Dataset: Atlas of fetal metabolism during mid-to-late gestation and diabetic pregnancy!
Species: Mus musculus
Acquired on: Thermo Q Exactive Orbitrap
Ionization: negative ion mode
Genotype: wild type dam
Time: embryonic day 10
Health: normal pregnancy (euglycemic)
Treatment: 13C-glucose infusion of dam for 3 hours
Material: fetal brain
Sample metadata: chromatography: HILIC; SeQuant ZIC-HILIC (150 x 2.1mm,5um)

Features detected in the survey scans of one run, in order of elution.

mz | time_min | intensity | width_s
170.080 | 5.97 | 2.2e4 | 123
369.111 | 5.97 | 2.1e4 | 13
226.037 | 5.97 | 1.9e4 | 16
112.038 | 5.97 | 1.9e4 | 88
154.012 | 5.97 | 1.8e4 | 22
232.063 | 5.97 | 1.7e4 | 19
188.022 | 5.97 | 1.6e4 | 16
334.989 | 6.03 | 1.6e5 | 19
239.001 | 6.03 | 1.5e5 | 19
277.084 | 6.03 | 1.5e5 | 22
252.107 | 6.03 | 1.4e5 | 22
114.066 | 6.03 | 1.0e5 | 25
114.050 | 6.03 | 8.9e4 | 19
316.978 | 6.03 | 8.4e4 | 19
140.000 | 6.03 | 8.4e4 | 19
135.010 | 6.03 | 8.0e4 | 13
308.993 | 6.03 | 7.8e4 | 19
135.022 | 6.03 | 6.8e4 | 28
399.093 | 6.03 | 6.7e4 | 16
282.082 | 6.03 | 5.7e4 | 25
166.016 | 6.03 | 5.0e4 | 25
252.064 | 6.03 | 4.8e4 | 25
114.057 | 6.03 | 4.5e4 | 28
167.011 | 6.03 | 3.8e4 | 19
362.132 | 6.03 | 3.5e4 | 19
333.993 | 6.03 | 3.4e4 | 13
336.058 | 6.03 | 3.2e4 | 22
114.018 | 6.03 | 3.0e4 | 47
114.059 | 6.03 | 2.9e4 | 25
401.153 | 6.03 | 2.9e4 | 22
241.092 | 6.03 | 2.8e4 | 13
223.070 | 6.03 | 2.7e4 | 19
333.010 | 6.03 | 2.7e4 | 16
114.061 | 6.03 | 2.7e4 | 25
155.019 | 6.03 | 2.5e4 | 19
255.033 | 6.03 | 2.3e4 | 16
114.038 | 6.03 | 2.3e4 | 28
244.117 | 6.03 | 2.3e4 | 38
310.127 | 6.03 | 1.8e4 | 25
295.082 | 6.08 | 1.8e5 | 28
229.046 | 6.08 | 1.4e5 | 22
327.054 | 6.08 | 1.2e5 | 38
211.037 | 6.08 | 7.2e4 | 28
522.241 | 6.08 | 7.2e4 | 16
369.096 | 6.08 | 7.1e4 | 19
544.223 | 6.08 | 5.6e4 | 13
294.086 | 6.08 | 5.2e4 | 25
362.075 | 6.08 | 4.3e4 | 19
338.001 | 6.08 | 4.3e4 | 16
162.039 | 6.08 | 4.1e4 | 38
175.023 | 6.08 | 3.1e4 | 25
332.132 | 6.08 | 2.5e4 | 13
171.998 | 6.08 | 2.5e4 | 22
180.533 | 6.08 | 2.4e4 | 16
232.092 | 6.08 | 2.4e4 | 47
141.065 | 6.08 | 2.2e4 | 19
164.953 | 6.08 | 2.2e4 | 136
113.059 | 6.08 | 1.9e4 | 126
220.081 | 6.08 | 1.4e4 | 22
231.085 | 6.08 | 1.4e4 | 25
363.151 | 6.13 | 9.7e4 | 19
159.075 | 6.13 | 5.9e4 | 25
339.189 | 6.13 | 5.4e4 | 16
552.255 | 6.13 | 4.3e4 | 16
175.070 | 6.13 | 4.1e4 | 22
135.070 | 6.13 | 3.8e4 | 19
304.078 | 6.13 | 3.5e4 | 16
160.023 | 6.13 | 3.2e4 | 47
193.033 | 6.13 | 3.0e4 | 32
155.992 | 6.13 | 2.7e4 | 35
290.067 | 6.13 | 2.1e4 | 22
158.015 | 6.13 | 1.9e4 | 19
243.025 | 6.13 | 1.9e4 | 16
245.112 | 6.18 | 1.8e5 | 22
159.039 | 6.18 | 1.0e5 | 22
502.273 | 6.18 | 9.8e4 | 19
182.935 | 6.18 | 9.0e4 | 116
157.012 | 6.18 | 8.0e4 | 28
417.148 | 6.18 | 6.0e4 | 19
203.091 | 6.18 | 5.1e4 | 25
199.107 | 6.18 | 4.2e4 | 22
524.255 | 6.18 | 3.9e4 | 16
120.065 | 6.18 | 3.4e4 | 19
135.017 | 6.18 | 3.4e4 | 28
205.069 | 6.18 | 3.3e4 | 28
175.059 | 6.18 | 3.3e4 | 72
160.059 | 6.18 | 3.2e4 | 22
184.932 | 6.18 | 3.1e4 | 139
182.977 | 6.18 | 3.0e4 | 51
325.141 | 6.18 | 2.8e4 | 13
166.032 | 6.18 | 2.4e4 | 13
264.088 | 6.18 | 2.3e4 | 16
94.969 | 6.18 | 2.2e4 | 123
185.005 | 6.23 | 1.0e5 | 19
544.304 | 6.23 | 1.0e5 | 16
401.120 | 6.23 | 6.6e4 | 13
224.054 | 6.23 | 4.6e4 | 32
135.038 | 6.23 | 4.5e4 | 28
381.221 | 6.23 | 4.4e4 | 16
101.011 | 6.23 | 3.0e4 | 19
222.059 | 6.23 | 2.9e4 | 19
135.006 | 6.23 | 2.8e4 | 16
182.979 | 6.23 | 2.7e4 | 22
97.025 | 6.23 | 2.2e4 | 16
132.065 | 6.23 | 2.2e4 | 16
201.122 | 6.23 | 2.1e4 | 12
262.128 | 6.29 | 3.0e5 | 16
220.117 | 6.29 | 2.9e5 | 25
73.028 | 6.29 | 2.4e5 | 25
133.012 | 6.29 | 2.3e5 | 44
410.175 | 6.29 | 2.1e5 | 12
158.116 | 6.29 | 1.8e5 | 25
383.111 | 6.29 | 1.8e5 | 19
141.015 | 6.29 | 1.6e5 | 22
160.096 | 6.29 | 1.4e5 | 22
99.043 | 6.29 | 1.3e5 | 25
135.044 | 6.29 | 1.3e5 | 19
203.102 | 6.29 | 1.3e5 | 22
383.200 | 6.29 | 1.2e5 | 16
327.157 | 6.29 | 1.2e5 | 25
225.036 | 6.29 | 1.1e5 | 16
135.022 | 6.29 | 1.0e5 | 32
102.026 | 6.29 | 9.8e4 | 25
83.012 | 6.29 | 9.4e4 | 25
182.954 | 6.29 | 6.6e4 | 85
178.106 | 6.29 | 6.4e4 | 22
356.117 | 6.29 | 6.2e4 | 28
204.086 | 6.29 | 5.8e4 | 22
206.101 | 6.29 | 5.6e4 | 22
542.325 | 6.29 | 4.4e4 | 12
135.019 | 6.29 | 4.2e4 | 22
365.190 | 6.29 | 3.5e4 | 16
334.196 | 6.29 | 3.3e4 | 12
195.073 | 6.29 | 3.2e4 | 12
144.101 | 6.29 | 3.1e4 | 19
101.033 | 6.29 | 3.1e4 | 19
309.044 | 6.29 | 3.0e4 | 25
224.997 | 6.29 | 2.8e4 | 19
290.059 | 6.29 | 2.5e4 | 19
101.019 | 6.29 | 1.8e4 | 12
173.080 | 6.34 | 2.5e5 | 22
236.075 | 6.34 | 1.9e5 | 34
190.012 | 6.34 | 6.9e4 | 22
345.101 | 6.34 | 6.6e4 | 19
299.071 | 6.34 | 3.0e4 | 19
166.064 | 6.34 | 2.4e4 | 233
326.070 | 6.34 | 1.4e4 | 16
352.122 | 6.34 | 1.2e4 | 19
197.020 | 6.39 | 1.6e5 | 28
315.091 | 6.39 | 1.2e5 | 19
296.133 | 6.39 | 6.2e4 | 16
400.106 | 6.39 | 5.9e4 | 22
390.095 | 6.39 | 5.5e4 | 28
380.098 | 6.39 | 4.0e4 | 16
293.047 | 6.39 | 3.0e4 | 16
353.087 | 6.39 | 2.7e4 | 13
182.948 | 6.39 | 2.4e4 | 19
94.991 | 6.39 | 2.3e4 | 119
218.065 | 6.39 | 2.1e4 | 16
102.054 | 6.44 | 2.9e5 | 25
271.065 | 6.44 | 1.6e5 | 13
135.010 | 6.44 | 1.5e5 | 47
84.007 | 6.44 | 1.5e5 | 177
323.076 | 6.44 | 1.3e5 | 16
278.054 | 6.44 | 1.1e5 | 16
135.024 | 6.44 | 9.1e4 | 13
142.915 | 6.44 | 8.6e4 | 19
140.917 | 6.44 | 8.1e4 | 19
331.050 | 6.44 | 7.4e4 | 13
308.993 | 6.44 | 4.9e4 | 13
482.124 | 6.44 | 4.5e4 | 16
135.047 | 6.44 | 3.3e4 | 47
406.145 | 6.44 | 3.2e4 | 13
309.061 | 6.44 | 2.2e4 | 13
258.980 | 6.49 | 1.6e5 | 22
260.978 | 6.49 | 1.5e5 | 16
270.944 | 6.49 | 1.2e5 | 13
214.954 | 6.49 | 1.2e5 | 13
216.952 | 6.49 | 1.2e5 | 13
272.942 | 6.49 | 1.1e5 | 16
393.153 | 6.49 | 7.0e4 | 13
256.057 | 6.49 | 6.6e4 | 19
359.045 | 6.49 | 6.2e4 | 13
428.101 | 6.49 | 4.5e4 | 16
407.159 | 6.49 | 2.7e4 | 13
378.095 | 6.55 | 1.7e5 | 22
137.032 | 6.55 | 1.7e5 | 44
205.036 | 6.55 | 1.5e5 | 19
174.039 | 6.55 | 7.5e4 | 35
334.989 | 6.55 | 7.4e4 | 16
136.890 | 6.55 | 5.9e4 | 13
185.020 | 6.55 | 4.4e4 | 13
194.093 | 6.55 | 3.6e4 | 16
411.079 | 6.60 | 2.7e5 | 19
181.027 | 6.60 | 2.5e5 | 44
158.845 | 6.60 | 2.0e5 | 13
201.075 | 6.60 | 2.0e5 | 22
96.977 | 6.60 | 1.8e5 | 16
218.041 | 6.60 | 1.3e5 | 22
254.031 | 6.60 | 1.3e5 | 16
